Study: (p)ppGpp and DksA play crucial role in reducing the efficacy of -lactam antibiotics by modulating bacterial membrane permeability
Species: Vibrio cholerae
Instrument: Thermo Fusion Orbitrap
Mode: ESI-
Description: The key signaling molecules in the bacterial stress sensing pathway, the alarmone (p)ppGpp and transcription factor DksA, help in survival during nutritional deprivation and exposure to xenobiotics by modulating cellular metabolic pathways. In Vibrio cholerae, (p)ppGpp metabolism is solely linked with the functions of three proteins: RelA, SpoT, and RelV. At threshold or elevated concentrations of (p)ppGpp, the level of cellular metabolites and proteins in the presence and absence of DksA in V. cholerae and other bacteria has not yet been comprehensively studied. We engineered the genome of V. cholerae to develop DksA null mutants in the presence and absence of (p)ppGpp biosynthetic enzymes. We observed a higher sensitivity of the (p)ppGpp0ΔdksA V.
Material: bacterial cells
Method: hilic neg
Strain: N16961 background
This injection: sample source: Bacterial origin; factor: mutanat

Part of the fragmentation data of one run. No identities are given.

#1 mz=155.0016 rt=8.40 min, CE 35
strong (>30%): 59.014
weak (<5%): 76.970

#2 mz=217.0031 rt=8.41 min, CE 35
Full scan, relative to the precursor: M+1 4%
strong (>30%): 59.014
medium (5-30%): 65.966 104.119 174.992

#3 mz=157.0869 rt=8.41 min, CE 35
strong (>30%): 59.014

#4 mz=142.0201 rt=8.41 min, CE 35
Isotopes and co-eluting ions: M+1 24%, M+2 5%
strong (>30%): 59.014
medium (5-30%): 60.017
weak (<5%): 70.937 77.965

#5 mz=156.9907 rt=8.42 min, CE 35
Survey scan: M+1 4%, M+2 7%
strong (>30%): 59.014

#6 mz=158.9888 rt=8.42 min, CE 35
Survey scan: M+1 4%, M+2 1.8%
strong (>30%): 59.014
weak (<5%): 61.018

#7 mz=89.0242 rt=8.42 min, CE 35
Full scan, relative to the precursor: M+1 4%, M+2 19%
strong (>30%): 55.424 55.816 57.431 58.938 60.099 68.160 72.779 85.703 89.024

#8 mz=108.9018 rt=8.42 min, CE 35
strong (>30%): 58.244 59.048 59.840 68.660 73.164 74.460 75.230 76.655

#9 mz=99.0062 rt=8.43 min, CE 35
strong (>30%): 59.013 60.993
medium (5-30%): 67.949 86.044

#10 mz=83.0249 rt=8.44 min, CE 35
strong (>30%): 51.240 53.261 53.557 75.067 83.024

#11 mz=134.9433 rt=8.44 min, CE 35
strong (>30%): 59.013 69.100 119.995

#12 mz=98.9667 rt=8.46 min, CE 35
strong (>30%): 59.013 60.993
medium (5-30%): 51.038 66.045 91.968

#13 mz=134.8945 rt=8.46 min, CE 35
strong (>30%): 51.064 59.013 62.916 84.932 92.025 134.894

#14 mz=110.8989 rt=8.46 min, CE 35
strong (>30%): 55.998 70.601 71.183 79.272 79.801 81.939 82.195 86.396

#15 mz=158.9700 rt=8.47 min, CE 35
strong (>30%): 59.014
weak (<5%): 60.017 60.993 61.018

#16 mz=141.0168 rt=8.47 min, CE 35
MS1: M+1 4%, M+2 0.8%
strong (>30%): 59.014

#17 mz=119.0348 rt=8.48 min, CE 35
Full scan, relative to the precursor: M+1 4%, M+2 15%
strong (>30%): 59.014

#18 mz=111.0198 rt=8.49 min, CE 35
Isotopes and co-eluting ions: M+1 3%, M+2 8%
strong (>30%): 59.075 66.083 69.081 111.019

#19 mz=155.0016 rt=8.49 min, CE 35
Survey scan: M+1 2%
strong (>30%): 59.014
weak (<5%): 76.969

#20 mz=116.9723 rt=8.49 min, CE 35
strong (>30%): 59.013 70.076 73.029 75.008 99.926
medium (5-30%): 102.133

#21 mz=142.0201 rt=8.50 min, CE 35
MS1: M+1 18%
strong (>30%): 59.014
medium (5-30%): 60.017
weak (<5%): 88.986 108.941

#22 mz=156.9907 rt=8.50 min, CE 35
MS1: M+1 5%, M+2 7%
strong (>30%): 59.014

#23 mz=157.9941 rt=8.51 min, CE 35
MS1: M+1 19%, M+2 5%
strong (>30%): 59.014
medium (5-30%): 60.017
weak (<5%): 94.486 106.267

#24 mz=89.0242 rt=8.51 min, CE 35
strong (>30%): 50.852 55.169 62.024 74.911 83.568 89.024

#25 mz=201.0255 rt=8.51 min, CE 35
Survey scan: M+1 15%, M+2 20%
strong (>30%): 59.014
medium (5-30%): 51.913 53.941 172.924 177.138

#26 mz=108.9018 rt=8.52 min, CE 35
strong (>30%): 53.173 57.645 64.144 74.473 90.315

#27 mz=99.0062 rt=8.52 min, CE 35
strong (>30%): 59.013 60.993
medium (5-30%): 55.450 57.833 58.453 65.291 72.454 86.555

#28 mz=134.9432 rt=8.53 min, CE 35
strong (>30%): 51.989 59.013 61.959 96.975 99.925

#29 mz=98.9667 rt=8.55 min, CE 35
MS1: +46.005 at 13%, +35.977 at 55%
strong (>30%): 59.013 60.993
medium (5-30%): 60.945 93.106

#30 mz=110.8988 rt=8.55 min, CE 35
strong (>30%): 51.089 51.442 58.200 67.213 69.046 76.366 83.383 94.321 99.781

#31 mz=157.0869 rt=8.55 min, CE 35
strong (>30%): 59.014

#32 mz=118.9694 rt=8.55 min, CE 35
strong (>30%): 59.014

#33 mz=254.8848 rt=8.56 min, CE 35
strong (>30%): 59.014
medium (5-30%): 156.990
weak (<5%): 58.941 73.086 92.131 97.890 116.972 149.993 150.006 187.961 201.950

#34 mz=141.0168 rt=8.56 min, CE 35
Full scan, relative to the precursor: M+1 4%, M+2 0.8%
strong (>30%): 59.014

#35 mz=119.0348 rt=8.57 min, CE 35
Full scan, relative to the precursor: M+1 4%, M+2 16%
strong (>30%): 59.014

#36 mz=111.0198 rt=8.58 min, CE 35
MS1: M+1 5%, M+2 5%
strong (>30%): 52.947 56.995 90.039 95.860 111.020

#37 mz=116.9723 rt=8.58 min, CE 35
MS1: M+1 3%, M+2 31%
strong (>30%): 59.013 89.885 99.925
medium (5-30%): 60.943

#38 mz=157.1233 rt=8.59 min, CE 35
strong (>30%): 59.014

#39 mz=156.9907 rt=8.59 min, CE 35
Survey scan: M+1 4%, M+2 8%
strong (>30%): 59.014

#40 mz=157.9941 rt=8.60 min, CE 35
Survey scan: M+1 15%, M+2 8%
strong (>30%): 59.014
medium (5-30%): 60.017

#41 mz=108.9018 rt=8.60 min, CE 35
strong (>30%): 52.815 54.040 55.804 57.302 58.468 58.672 58.845 60.654 63.663 67.022 90.341 94.700

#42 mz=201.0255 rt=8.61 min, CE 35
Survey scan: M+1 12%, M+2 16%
strong (>30%): 59.013
medium (5-30%): 50.380 50.712 57.224 65.392 66.327 69.464 77.947 86.699 98.582 135.039 173.543

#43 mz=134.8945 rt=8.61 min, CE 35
strong (>30%): 59.013 87.076 93.925 99.925 134.894

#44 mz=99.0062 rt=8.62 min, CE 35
strong (>30%): 59.013 60.993
medium (5-30%): 55.465 60.589 61.223 66.135 67.098 69.789 72.438

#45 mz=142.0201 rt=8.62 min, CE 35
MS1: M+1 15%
strong (>30%): 59.014
medium (5-30%): 60.017
weak (<5%): 91.967 111.866

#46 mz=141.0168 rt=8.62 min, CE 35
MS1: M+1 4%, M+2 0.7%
strong (>30%): 59.014

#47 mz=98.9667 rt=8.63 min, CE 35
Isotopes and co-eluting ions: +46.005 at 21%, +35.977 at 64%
strong (>30%): 59.013 60.993 63.026
medium (5-30%): 50.071 84.001

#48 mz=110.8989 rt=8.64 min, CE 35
strong (>30%): 50.367 56.237 57.462 65.170 65.670 67.852 79.943 87.817 94.562 98.179 101.637 108.720

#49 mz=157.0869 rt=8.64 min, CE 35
strong (>30%): 59.014

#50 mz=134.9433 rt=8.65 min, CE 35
strong (>30%): 59.013 99.925 134.943

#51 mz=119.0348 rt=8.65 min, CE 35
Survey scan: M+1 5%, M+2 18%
strong (>30%): 59.014

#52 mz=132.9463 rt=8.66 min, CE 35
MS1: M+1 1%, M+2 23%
strong (>30%): 59.014 71.013 115.003
medium (5-30%): 50.924

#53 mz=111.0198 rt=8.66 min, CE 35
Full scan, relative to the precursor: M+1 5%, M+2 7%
strong (>30%): 50.443 55.476 62.998 75.371 87.148 111.019
medium (5-30%): 53.763

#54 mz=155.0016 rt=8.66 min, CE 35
strong (>30%): 59.014

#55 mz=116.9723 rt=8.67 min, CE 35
strong (>30%): 59.013 99.925
medium (5-30%): 51.975

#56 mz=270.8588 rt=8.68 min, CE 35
strong (>30%): 53.937 79.104 111.012 131.082

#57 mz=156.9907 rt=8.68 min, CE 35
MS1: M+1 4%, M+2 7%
strong (>30%): 59.014

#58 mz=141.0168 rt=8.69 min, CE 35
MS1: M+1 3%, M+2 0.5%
strong (>30%): 59.014

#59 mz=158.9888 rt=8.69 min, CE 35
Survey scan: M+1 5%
strong (>30%): 59.014
weak (<5%): 61.018

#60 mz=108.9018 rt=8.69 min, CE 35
strong (>30%): 52.496 52.675 53.190 56.087 57.775 58.273 61.394 86.574 92.618 93.799
